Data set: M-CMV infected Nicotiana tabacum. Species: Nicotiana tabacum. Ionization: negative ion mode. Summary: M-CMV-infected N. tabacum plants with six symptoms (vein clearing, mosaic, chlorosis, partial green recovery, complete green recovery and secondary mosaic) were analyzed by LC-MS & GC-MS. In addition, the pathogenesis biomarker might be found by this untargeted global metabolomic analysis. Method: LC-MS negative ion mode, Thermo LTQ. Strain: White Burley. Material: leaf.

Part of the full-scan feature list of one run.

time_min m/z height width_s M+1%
0.64 929.3 1.8e3 3 -
0.64 733.8 1.8e3 6 -
0.64 693.0 1.8e3 6 -
0.64 789.5 1.7e3 4 -
0.64 608.7 1.7e3 3 -
0.64 987.7 1.7e3 5 -
0.64 521.7 1.6e3 4 -
0.64 532.7 1.6e3 3 -
0.65 467.8 5.4e3 3 -
0.65 601.6 5.4e3 3 -
0.65 548.8 4.9e3 4 -
0.65 770.5 4.9e3 3 -
0.65 869.6 4.3e3 2 66
0.65 504.8 4.1e3 3 -
0.65 871.6 3.9e3 2 59
0.65 805.6 3.8e3 2 -
0.65 565.0 3.7e3 4 -
0.65 669.7 3.6e3 3 -
0.65 808.7 3.6e3 3 -
0.65 740.7 3.5e3 2 -
0.65 702.6 3.5e3 3 -
0.65 538.8 3.4e3 3 -
0.65 971.7 3.3e3 2 -
0.65 320.0 3.1e3 3 -
0.65 836.2 3.0e3 4 -
0.65 685.9 2.9e3 3 -
0.65 672.8 2.7e3 2 -
0.65 773.7 2.7e3 3 65
0.65 520.4 2.6e3 3 -
0.65 671.7 2.6e3 2 -
0.65 683.0 2.6e3 5 -
0.65 738.5 2.5e3 3 -
0.65 752.6 2.4e3 3 -
0.65 732.1 2.3e3 3 -
0.65 990.6 2.2e3 3 -
0.65 176.1 2.2e3 4 -
0.65 929.8 2.2e3 4 -
0.65 686.8 2.2e3 5 -
0.65 725.8 2.1e3 3 -
0.65 722.7 2.1e3 3 -
0.65 588.2 2.1e3 5 -
0.65 762.8 2.0e3 5 -
0.65 788.0 2.0e3 3 -
0.65 750.9 1.9e3 5 -
0.65 720.0 1.9e3 3 -
0.65 622.0 1.9e3 3 -
0.65 563.9 1.5e3 7 -
0.65 200.1 1.4e3 4 -
0.65 865.4 1.4e3 4 -
0.66 219.0 4.6e3 11 -
0.66 462.0 4.4e3 2 -
0.66 969.5 3.5e3 3 -
0.66 737.7 3.2e3 2 -
0.66 218.1 3.2e3 4 -
0.66 649.7 3.2e3 3 -
0.66 780.1 3.2e3 2 -
0.66 469.0 3.0e3 7 -
0.66 687.7 2.9e3 3 -
0.66 752.1 2.9e3 3 -
0.66 522.8 2.9e3 4 55
0.66 787.6 2.8e3 3 -
0.66 826.6 2.8e3 4 -
0.66 850.5 2.7e3 3 -
0.66 572.0 2.6e3 4 -
0.66 633.9 2.6e3 3 -
0.66 152.1 2.5e3 3 -
0.66 599.1 2.5e3 3 -
0.66 734.9 2.5e3 5 -
0.66 547.9 2.4e3 3 -
0.66 903.4 2.3e3 2 -
0.66 758.7 2.3e3 3 -
0.66 550.9 2.2e3 6 -
0.66 857.5 2.2e3 3 -
0.66 723.9 2.2e3 4 -
0.66 584.7 2.1e3 3 -
0.66 940.6 2.1e3 4 -
0.66 536.7 2.0e3 4 -
0.66 888.9 2.0e3 4 -
0.66 785.8 2.0e3 4 -
0.66 536.0 1.9e3 6 -
0.66 724.8 1.8e3 4 -
0.66 997.9 1.8e3 4 -
0.66 832.6 1.8e3 2 -
0.66 863.5 1.8e3 5 -
0.66 624.9 1.7e3 3 -
0.66 765.8 1.7e3 4 -
0.66 860.4 1.6e3 3 -
0.66 485.9 5.1e3 3 -
0.66 126.0 4.7e3 4 -
0.66 323.9 4.5e3 4 -
0.66 346.9 4.3e3 2 -
0.66 488.0 4.3e3 2 -
0.66 386.0 4.2e3 4 -
0.66 388.0 4.0e3 4 -
0.66 448.0 3.8e3 3 -
0.66 446.9 3.7e3 5 -
0.66 445.8 3.4e3 3 -
0.66 486.9 3.4e3 4 -
0.66 648.7 3.3e3 3 -
0.66 471.0 3.1e3 4 -
0.66 485.0 2.9e3 4 -
0.66 933.5 2.9e3 3 84
0.66 954.5 2.8e3 3 -
0.66 788.5 2.8e3 3 -
0.66 469.9 2.7e3 4 -
0.66 512.0 2.7e3 5 -
0.66 874.7 2.7e3 2 -
0.66 778.0 2.5e3 4 -
0.66 962.8 2.4e3 4 -
0.66 383.9 2.4e3 3 -
0.66 952.6 2.4e3 3 -
0.66 505.9 2.3e3 6 -
0.66 897.6 2.2e3 3 -
0.66 883.8 2.1e3 4 -
0.66 925.2 2.0e3 4 -
0.66 617.8 2.0e3 5 -
0.66 590.1 2.0e3 6 -
0.66 471.9 1.9e3 6 -
0.66 204.0 1.9e3 5 -
0.66 828.7 1.8e3 4 -
0.66 882.7 1.7e3 5 -
0.66 993.4 1.7e3 4 -
0.66 711.0 1.7e3 4 -
0.66 798.7 1.7e3 3 -
0.66 658.0 1.5e3 3 -
0.66 684.8 1.5e3 4 -
0.66 694.1 1.3e3 5 -
0.67 346.1 4.7e3 6 -
0.67 995.7 4.3e3 1 -
0.67 408.0 4.0e3 2 -
0.67 330.2 3.6e3 3 -
0.67 556.3 3.4e3 2 -
0.67 554.0 3.1e3 5 -
0.67 848.0 3.0e3 2 -
0.67 587.9 3.0e3 5 -
0.67 820.6 3.0e3 6 -
0.67 352.8 2.8e3 3 -
0.67 983.6 2.7e3 3 -
0.67 555.0 2.6e3 3 -
0.67 407.1 2.5e3 4 -
0.67 681.0 2.0e3 3 -
0.67 592.0 2.0e3 5 -
0.67 526.0 1.9e3 5 -
0.67 794.8 1.9e3 3 -
0.67 652.9 1.4e3 4 -
0.67 252.1 1.2e3 3 -
0.67 570.0 9.8e2 6 -
0.68 122.1 5.2e3 4 -
0.68 557.1 5.2e3 2 42
0.68 230.1 5.1e3 3 -
0.68 270.1 5.1e3 3 -
0.68 329.2 4.7e3 2 -
0.68 116.2 4.7e3 2 -
0.68 356.0 4.1e3 2 -
0.68 629.1 4.1e3 1 -
0.68 298.2 3.8e3 2 -
0.68 507.9 3.8e3 4 -
0.68 549.9 3.8e3 5 -
0.68 348.1 3.7e3 3 -
0.68 510.8 3.6e3 5 -
0.68 344.2 3.5e3 3 -
0.68 580.9 3.5e3 5 -
0.68 328.5 3.4e3 1 -
0.68 394.1 3.4e3 2 -
0.68 422.8 3.3e3 7 -
0.68 392.0 3.2e3 4 -
0.68 598.0 3.2e3 3 -
0.68 513.0 3.1e3 2 -
0.68 594.7 3.1e3 6 -
0.68 528.0 2.9e3 3 56
0.68 511.1 2.8e3 3 -
0.68 307.2 2.8e3 3 -
0.68 323.1 2.8e3 3 -
0.68 597.1 2.6e3 4 -
0.68 619.2 2.4e3 5 -
0.68 81.0 2.4e3 10 -
0.68 301.9 2.3e3 3 -
0.68 531.8 2.2e3 3 -
0.68 533.0 2.1e3 2 -
0.68 316.2 2.1e3 4 -
0.68 457.0 2.0e3 3 -
0.68 716.3 2.0e3 5 -
0.68 566.1 1.7e3 5 -
0.68 545.1 1.7e3 3 -
0.68 790.9 1.6e3 2 -
0.68 446.0 1.4e3 8 -
0.69 217.1 5.2e3 3 -
0.69 396.2 3.6e3 2 -
0.69 395.1 3.5e3 2 -
0.69 434.0 2.9e3 5 -
0.69 527.1 2.8e3 2 -
0.69 357.2 2.7e3 2 -
0.69 172.2 2.7e3 6 -
0.69 617.1 2.5e3 1 -
0.69 524.8 2.5e3 5 -
0.69 388.9 2.4e3 4 -
0.69 579.1 2.4e3 3 -
0.69 521.0 2.2e3 3 -
0.69 429.1 2.0e3 3 -
0.69 428.1 1.9e3 3 -
